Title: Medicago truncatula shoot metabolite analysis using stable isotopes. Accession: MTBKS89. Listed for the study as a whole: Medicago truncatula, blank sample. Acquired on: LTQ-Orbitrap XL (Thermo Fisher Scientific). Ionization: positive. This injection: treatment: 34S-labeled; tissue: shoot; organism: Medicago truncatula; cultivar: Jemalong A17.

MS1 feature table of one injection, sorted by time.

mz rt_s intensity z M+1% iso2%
139.398 1518 2.1e5 - - -
279.107 1518 1.6e5 - - -
1259.530 1518 1.5e5 1 57 -
249.088 1518 1.2e5 - - -
1265.041 1518 1.0e5 - - -
658.765 1518 9.7e4 2 66 -
695.364 1520 2.4e5 1 39 -
1045.349 1520 1.2e5 2 78 -
649.287 1520 1.2e5 1 37 -
1152.543 1522 5.7e5 1 62 -
587.235 1522 4.7e5 2 61 -
1003.475 1522 2.5e5 1 46 -
857.417 1522 1.7e5 - - -
989.459 1522 1.4e5 - - -
785.192 1522 1.4e5 1 51 -
502.286 1522 1.4e5 - - -
971.448 1522 1.1e5 - - -
397.243 1522 1.1e5 - - -
818.145 1522 1.1e5 2 108 -
439.576 1524 2.3e5 2 47 -
1157.499 1524 2.0e5 - - -
821.154 1524 1.9e5 1 44 -
659.328 1524 1.1e5 - - -
929.474 1526 5.4e5 1 55 16
1207.574 1526 2.5e5 1 68 -
510.224 1526 1.3e5 1 28 -
1133.538 1526 1.0e5 - - -
651.775 1528 2.8e5 2 58 -
1061.517 1528 2.2e5 1 53 -
959.485 1530 6.7e5 1 51 17
1245.551 1530 3.0e5 1 62 25
503.337 1530 2.6e5 - - -
683.400 1530 1.7e5 - - -
441.160 1530 1.7e5 1 17 -
813.427 1530 1.6e5 1 50 -
827.443 1530 1.6e5 1 47 -
843.438 1530 1.5e5 1 49 -
457.155 1530 1.1e5 - - -
335.160 1532 5.9e5 1 16 -
357.154 1532 4.5e5 - - -
